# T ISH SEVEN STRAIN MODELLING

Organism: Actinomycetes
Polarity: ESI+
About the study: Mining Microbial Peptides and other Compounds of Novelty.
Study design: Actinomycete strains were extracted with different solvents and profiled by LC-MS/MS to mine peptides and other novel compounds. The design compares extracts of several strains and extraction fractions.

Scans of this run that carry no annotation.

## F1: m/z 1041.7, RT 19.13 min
294.3 → 100 | 600.4 → 60 | 601.4 → 41 | 332.0 → 38 | 487.3 → 27 | 294.3 → 23 | 685.4 → 20 | 786.8 → 19 | 686.5 → 17 | 374.3 → 15 |
858.5 → 13 | 441.3 → 13 | 488.3 → 12 | 715.4 → 12 | 563.2 → 11 | 1000.7 → 11 | 809.0 → 10 | 814.5 → 10 | 360.5 → 9 | 554.4 → 9 |
562.8 → 9 | 716.4 → 8 | 858.7 → 8 | 561.3 → 7 | 359.1 → 7 | 523.1 → 7 | 893.2 → 7 | 395.3 → 7

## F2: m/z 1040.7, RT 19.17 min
294.3 → 100 | 600.4 → 45 | 332.0 → 37 | 601.4 → 22 | 786.8 → 15 | 487.3 → 15 | 685.4 → 15 | 563.2 → 12 | 686.4 → 11 | 562.4 → 10 |
815.5 → 10 | 312.1 → 10 | 858.5 → 9 | 554.4 → 9 | 716.5 → 8 | 360.5 → 8 | 455.3 → 8 | 360.3 → 8 | 488.3 → 7 | 808.9 → 7 |
441.3 → 7 | 294.3 → 6 | 563.6 → 6 | 1003.4 → 6 | 994.3 → 6 | 517.1 → 6 | 471.2 → 6 | 592.7 → 6

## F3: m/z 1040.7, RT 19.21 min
294.3 → 100 | 332.0 → 40 | 294.3 → 23 | 786.8 → 17 | 858.5 → 16 | 563.2 → 16 | 294.4 → 10 | 360.3 → 9 | 363.9 → 8 | 294.2 → 8 |
561.3 → 8 | 890.0 → 8 | 809.0 → 8 | 561.6 → 7 | 979.7 → 7 | 562.4 → 7 | 562.8 → 7 | 312.1 → 6 | 893.1 → 6 | 679.7 → 6 |
366.8 → 5

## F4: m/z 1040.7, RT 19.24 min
294.3 → 100 | 332.0 → 36 | 786.8 → 14 | 858.4 → 12 | 563.2 → 11 | 805.7 → 8 | 312.1 → 8 | 563.6 → 8 | 363.9 → 8 | 1001.7 → 7 |
294.3 → 7 | 1000.8 → 6 | 601.4 → 6 | 506.3 → 6 | 450.0 → 6 | 297.6 → 5 | 456.3 → 5 | 363.2 → 5 | 914.0 → 5 | 369.5 → 5 |
766.8 → 5

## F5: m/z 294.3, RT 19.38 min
221.6 → 100 | 202.1 → 58 | 294.3 → 48 | 196.7 → 32 | 202.0 → 16 | 73.6 → 15 | 196.6 → 12 | 196.8 → 11 | 87.4 → 7 | 183.9 → 5 |
83.0 → 5 | 87.4 → 4 | 183.2 → 2 | 222.2 → 2 | 96.9 → 2

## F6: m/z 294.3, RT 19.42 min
221.6 → 100 | 202.1 → 57 | 294.3 → 48 | 196.7 → 34 | 202.0 → 17 | 73.6 → 16 | 202.2 → 16 | 196.6 → 11 | 196.8 → 11 | 196.7 → 7 |
221.6 → 7 | 87.4 → 6 | 83.0 → 6 | 196.8 → 5 | 294.3 → 4 | 87.4 → 4 | 201.9 → 3 | 145.5 → 3 | 183.9 → 3 | 227.4 → 3 |
70.9 → 3 | 121.5 → 3 | 87.4 → 3 | 158.4 → 3 | 221.9 → 3 | 294.2 → 3 | 200.9 → 2 | 271.9 → 2

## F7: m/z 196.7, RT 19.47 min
196.7 → 100 | 73.6 → 47 | 55.4 → 46 | 196.8 → 31 | 196.6 → 29 | 196.7 → 21 | 83.0 → 18 | 87.4 → 18 | 196.8 → 17 | 87.4 → 12 |
196.6 → 11 | 73.6 → 11 | 73.6 → 11 | 197.0 → 9 | 87.4 → 9 | 154.9 → 9 | 132.1 → 9 | 87.4 → 8 | 63.9 → 8 | 187.0 → 8 |
108.7 → 7 | 95.0 → 7 | 88.1 → 7 | 148.4 → 7 | 52.9 → 7 | 135.0 → 7 | 66.9 → 7 | 193.8 → 6

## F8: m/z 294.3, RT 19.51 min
221.6 → 100 | 202.1 → 54 | 294.3 → 43 | 196.7 → 33 | 202.0 → 17 | 202.2 → 17 | 73.6 → 15 | 196.8 → 10 | 196.6 → 9 | 294.3 → 8 |
87.4 → 8 | 196.7 → 8 | 83.0 → 6 | 221.6 → 5 | 73.6 → 5 | 196.8 → 4 | 196.6 → 4 | 202.1 → 4 | 291.3 → 3 | 206.2 → 2 |
140.9 → 2 | 145.2 → 2 | 240.3 → 2 | 158.2 → 2

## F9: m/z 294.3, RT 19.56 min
221.6 → 100 | 202.1 → 57 | 294.3 → 45 | 196.7 → 33 | 202.0 → 17 | 202.2 → 16 | 73.6 → 13 | 196.8 → 10 | 196.6 → 10 | 294.4 → 10 |
196.7 → 7 | 196.8 → 7 | 87.4 → 6 | 83.0 → 5 | 294.3 → 5 | 87.4 → 5 | 87.4 → 4 | 221.6 → 4 | 202.2 → 4 | 250.3 → 3 |
202.5 → 3 | 79.7 → 3 | 183.9 → 3 | 126.0 → 3 | 88.4 → 3 | 100.0 → 3 | 159.4 → 3 | 294.2 → 2

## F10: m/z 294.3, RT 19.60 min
221.6 → 100 | 202.1 → 55 | 294.3 → 46 | 196.7 → 33 | 202.0 → 16 | 202.2 → 15 | 73.6 → 13 | 196.6 → 11 | 196.8 → 11 | 83.0 → 6 |
87.4 → 6 | 183.3 → 3 | 221.7 → 3 | 250.3 → 3 | 123.9 → 3 | 215.9 → 3 | 114.1 → 2 | 77.0 → 2 | 160.9 → 2 | 90.9 → 2

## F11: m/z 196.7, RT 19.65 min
196.7 → 100 | 73.6 → 51 | 55.4 → 47 | 196.6 → 30 | 196.8 → 27 | 196.7 → 27 | 87.4 → 22 | 83.0 → 21 | 196.8 → 18 | 73.6 → 16 |
196.6 → 13 | 183.7 → 13 | 196.7 → 12 | 196.8 → 9 | 193.9 → 9 | 85.4 → 9 | 196.6 → 9 | 143.3 → 8 | 119.8 → 8 | 183.9 → 8 |
97.1 → 8 | 148.6 → 8 | 77.0 → 8 | 75.1 → 8 | 124.9 → 7 | 144.9 → 7 | 54.0 → 7

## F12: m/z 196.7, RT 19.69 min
196.7 → 100 | 55.4 → 50 | 73.6 → 36 | 196.8 → 32 | 196.6 → 31 | 87.4 → 22 | 83.0 → 19 | 196.7 → 19 | 196.8 → 16 | 73.6 → 14 |
196.7 → 11 | 183.9 → 9 | 74.5 → 9 | 66.6 → 9 | 65.7 → 8 | 196.6 → 8 | 90.1 → 8 | 65.9 → 7 | 183.8 → 7 | 145.3 → 7 |
61.9 → 7 | 146.9 → 7 | 139.0 → 7 | 144.9 → 6

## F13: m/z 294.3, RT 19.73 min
221.6 → 100 | 202.1 → 55 | 294.3 → 38 | 196.7 → 31 | 202.2 → 16 | 196.6 → 12 | 73.6 → 11 | 196.8 → 11 | 87.4 → 7 | 83.0 → 7 |
73.6 → 6 | 194.7 → 3 | 89.9 → 3 | 199.9 → 3 | 111.0 → 2 | 183.9 → 2 | 210.9 → 2 | 261.3 → 2 | 97.1 → 2

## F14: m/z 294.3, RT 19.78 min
221.6 → 100 | 202.1 → 51 | 294.3 → 48 | 196.7 → 33 | 73.6 → 15 | 202.0 → 14 | 202.2 → 13 | 196.8 → 12 | 196.6 → 10 | 294.3 → 7 |
196.7 → 7 | 87.4 → 6 | 196.8 → 5 | 83.0 → 5 | 221.6 → 4 | 87.4 → 4 | 73.6 → 4 | 81.3 → 3 | 183.9 → 3 | 283.2 → 3 |
221.6 → 3 | 104.5 → 3 | 128.7 → 3 | 196.8 → 3 | 147.7 → 3 | 70.0 → 2 | 230.3 → 2 | 183.9 → 2

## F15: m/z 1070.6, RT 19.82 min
294.3 → 100 | 332.0 → 43 | 786.8 → 18 | 858.4 → 18 | 719.4 → 18 | 563.2 → 13 | 312.1 → 11 | 562.4 → 9 | 360.4 → 9 | 1006.6 → 8 |
732.1 → 8 | 592.7 → 7 | 560.9 → 7 | 1063.5 → 7 | 363.9 → 7 | 988.6 → 7 | 890.3 → 7 | 425.6 → 6 | 360.6 → 6 | 1000.8 → 6 |
366.5 → 6 | 617.8 → 5

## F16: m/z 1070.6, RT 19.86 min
294.3 → 100 | 332.0 → 47 | 719.4 → 25 | 786.8 → 18 | 563.2 → 15 | 809.0 → 12 | 294.4 → 11 | 858.4 → 11 | 1000.8 → 10 | 360.6 → 9 |
957.6 → 9 | 890.2 → 9 | 363.9 → 9 | 1058.9 → 8 | 360.4 → 8 | 562.4 → 8 | 312.1 → 8 | 517.1 → 7 | 939.6 → 7 | 300.2 → 7 |
561.3 → 7 | 335.5 → 7 | 342.7 → 7 | 1037.3 → 7 | 549.6 → 6 | 724.1 → 6 | 807.9 → 6 | 491.3 → 6

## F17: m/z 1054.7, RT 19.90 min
294.3 → 100 | 332.0 → 34 | 614.4 → 25 | 294.3 → 17 | 294.3 → 16 | 685.5 → 15 | 786.8 → 14 | 858.5 → 14 | 501.4 → 11 | 363.9 → 9 |
563.2 → 9 | 561.3 → 8 | 979.7 → 8 | 729.5 → 7 | 1000.8 → 7 | 828.5 → 7 | 858.7 → 7 | 562.8 → 7 | 890.1 → 7 | 809.0 → 6 |
892.4 → 6 | 998.0 → 6 | 290.0 → 6 | 391.2 → 5 | 1046.0 → 5 | 590.0 → 5 | 338.4 → 5 | 570.1 → 5

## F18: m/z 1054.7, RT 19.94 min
614.4 → 100 | 294.3 → 88 | 685.4 → 49 | 501.4 → 41 | 332.0 → 32 | 729.5 → 27 | 828.5 → 22 | 786.8 → 18 | 858.5 → 15 | 441.3 → 14 |
388.3 → 14 | 554.4 → 12 | 563.2 → 11 | 395.3 → 10 | 370.3 → 10 | 363.9 → 8 | 536.3 → 8 | 342.2 → 7 | 809.1 → 7 | 562.8 → 7 |
941.6 → 7 | 770.4 → 6 | 508.4 → 6 | 562.4 → 6 | 312.1 → 6 | 979.7 → 6 | 848.9 → 5 | 563.6 → 5

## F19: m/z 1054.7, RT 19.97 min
614.4 → 100 | 294.3 → 49 | 685.4 → 44 | 501.4 → 37 | 615.4 → 34 | 828.5 → 23 | 729.5 → 23 | 332.0 → 19 | 441.3 → 18 | 829.5 → 14 |
370.3 → 13 | 686.4 → 12 | 395.3 → 11 | 388.3 → 9 | 554.4 → 9 | 730.5 → 8 | 786.8 → 8 | 423.3 → 7 | 502.4 → 7 | 858.2 → 6 |
342.2 → 6 | 536.3 → 6 | 563.2 → 6 | 526.4 → 6 | 508.4 → 6 | 442.3 → 5 | 942.6 → 5 | 667.4 → 4

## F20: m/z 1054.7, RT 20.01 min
614.4 → 100 | 294.3 → 53 | 685.4 → 46 | 501.4 → 36 | 615.4 → 35 | 729.5 → 28 | 332.0 → 21 | 441.3 → 19 | 828.5 → 18 | 388.3 → 18 |
686.4 → 17 | 395.3 → 15 | 370.3 → 10 | 829.5 → 10 | 294.3 → 10 | 502.4 → 9 | 858.6 → 9 | 342.2 → 9 | 554.4 → 8 | 730.5 → 8 |
786.8 → 8 | 294.2 → 7 | 508.3 → 7 | 563.2 → 6 | 536.3 → 6 | 561.7 → 6 | 360.6 → 6 | 563.6 → 5

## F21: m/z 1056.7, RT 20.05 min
294.3 → 100 | 332.0 → 40 | 615.4 → 23 | 563.2 → 19 | 614.4 → 17 | 786.8 → 16 | 294.3 → 15 | 294.3 → 13 | 562.4 → 12 | 858.5 → 12 |
616.4 → 12 | 363.9 → 10 | 312.1 → 9 | 686.5 → 8 | 1000.8 → 8 | 685.5 → 8 | 360.4 → 7 | 561.3 → 7 | 360.6 → 7 | 764.6 → 6 |
302.6 → 6 | 563.6 → 6 | 729.5 → 6 | 486.7 → 6 | 572.2 → 6 | 420.8 → 6 | 622.9 → 6 | 294.2 → 6

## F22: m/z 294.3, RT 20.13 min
221.6 → 100 | 202.1 → 57 | 294.3 → 44 | 196.7 → 33 | 73.6 → 15 | 202.0 → 15 | 202.2 → 15 | 196.6 → 11 | 196.8 → 10 | 87.4 → 6 |
196.6 → 6 | 83.0 → 6 | 294.2 → 5 | 87.4 → 4 | 202.3 → 4 | 196.7 → 4 | 183.9 → 4 | 283.6 → 3 | 87.4 → 3 | 183.2 → 3 |
196.5 → 3 | 260.8 → 3 | 201.8 → 3 | 87.4 → 3 | 90.4 → 3 | 74.3 → 2 | 122.3 → 2 | 193.2 → 2

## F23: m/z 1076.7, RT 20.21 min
294.3 → 100 | 832.5 → 66 | 707.4 → 63 | 332.0 → 45 | 294.3 → 43 | 963.6 → 22 | 786.8 → 20 | 463.3 → 15 | 563.2 → 13 | 760.5 → 12 |
858.6 → 12 | 294.2 → 12 | 563.6 → 11 | 890.7 → 10 | 363.9 → 10 | 360.4 → 10 | 594.3 → 8 | 1063.5 → 8 | 998.0 → 8 | 562.8 → 8 |
1000.8 → 8 | 935.8 → 7 | 481.3 → 7 | 302.4 → 7 | 456.3 → 7 | 319.2 → 7 | 438.1 → 6 | 608.7 → 6

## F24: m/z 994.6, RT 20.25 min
294.3 → 100 | 332.0 → 39 | 685.4 → 36 | 786.8 → 14 | 858.5 → 10 | 890.9 → 10 | 563.2 → 10 | 294.3 → 8 | 562.8 → 8 | 563.6 → 7 |
562.5 → 7 | 281.6 → 6 | 429.6 → 6 | 360.4 → 6 | 363.9 → 6 | 561.3 → 6 | 508.3 → 6 | 541.1 → 5 | 386.4 → 5 | 670.9 → 5

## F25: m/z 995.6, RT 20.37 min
294.3 → 100 | 332.0 → 39 | 685.4 → 24 | 686.4 → 23 | 786.8 → 15 | 858.6 → 13 | 563.2 → 12 | 360.6 → 10 | 562.5 → 9 | 809.0 → 8 |
360.4 → 7 | 294.4 → 7 | 561.3 → 7 | 363.9 → 6 | 890.6 → 6 | 979.7 → 6 | 783.8 → 5 | 683.4 → 5 | 417.9 → 5 | 301.5 → 5

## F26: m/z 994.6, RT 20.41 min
294.3 → 100 | 685.4 → 69 | 686.4 → 52 | 332.0 → 41 | 294.3 → 22 | 786.8 → 18 | 563.2 → 14 | 858.2 → 13 | 882.6 → 12 | 858.5 → 10 |
562.5 → 9 | 863.5 → 9 | 312.1 → 9 | 667.4 → 8 | 441.3 → 8 | 668.4 → 8 | 864.6 → 8 | 363.9 → 7 | 360.6 → 7 | 561.7 → 7 |
592.7 → 7 | 422.6 → 6 | 626.1 → 6 | 480.1 → 5 | 394.7 → 5

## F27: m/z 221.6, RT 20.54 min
221.6 → 100 | 202.1 → 57 | 196.7 → 33 | 202.0 → 16 | 73.6 → 14 | 202.2 → 14 | 196.8 → 11 | 196.6 → 11 | 83.0 → 7 | 87.4 → 6 |
184.0 → 3 | 88.0 → 3 | 90.5 → 3 | 78.9 → 2 | 70.0 → 2 | 54.0 → 2

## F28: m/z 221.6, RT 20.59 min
221.6 → 100 | 202.1 → 55 | 196.7 → 31 | 202.2 → 17 | 202.0 → 17 | 73.6 → 12 | 196.6 → 11 | 196.8 → 10 | 196.6 → 8 | 83.0 → 6 |
87.4 → 6 | 196.7 → 6 | 73.6 → 5 | 87.4 → 3 | 196.7 → 3 | 196.7 → 3 | 113.3 → 3 | 78.3 → 3 | 216.3 → 3 | 201.9 → 3 |
183.6 → 3 | 87.4 → 3 | 73.9 → 3 | 89.0 → 2 | 202.1 → 2 | 150.0 → 2 | 127.1 → 2 | 59.1 → 2

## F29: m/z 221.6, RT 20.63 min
221.6 → 100 | 202.1 → 58 | 196.7 → 33 | 73.6 → 13 | 202.2 → 12 | 202.0 → 12 | 196.6 → 10 | 196.8 → 10 | 196.6 → 8 | 87.4 → 7 |
196.7 → 6 | 83.0 → 6 | 73.6 → 5 | 196.6 → 5 | 87.4 → 4 | 196.7 → 3 | 183.9 → 3 | 202.1 → 3 | 54.0 → 3 | 73.6 → 3 |
56.9 → 3 | 56.5 → 2 | 111.1 → 2 | 149.7 → 2 | 50.2 → 2 | 98.9 → 2 | 195.5 → 2

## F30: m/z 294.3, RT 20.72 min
221.6 → 100 | 202.1 → 58 | 294.3 → 45 | 196.7 → 31 | 73.6 → 14 | 202.2 → 12 | 202.0 → 12 | 196.6 → 11 | 196.8 → 11 | 196.6 → 7 |
87.4 → 7 | 196.7 → 6 | 83.0 → 6 | 73.6 → 4 | 202.1 → 3 | 294.4 → 3 | 196.6 → 3 | 196.6 → 3 | 274.8 → 3 | 184.0 → 3 |
294.2 → 3 | 196.8 → 3 | 115.0 → 3 | 132.7 → 3 | 72.0 → 3 | 290.3 → 2 | 127.9 → 2 | 223.4 → 2
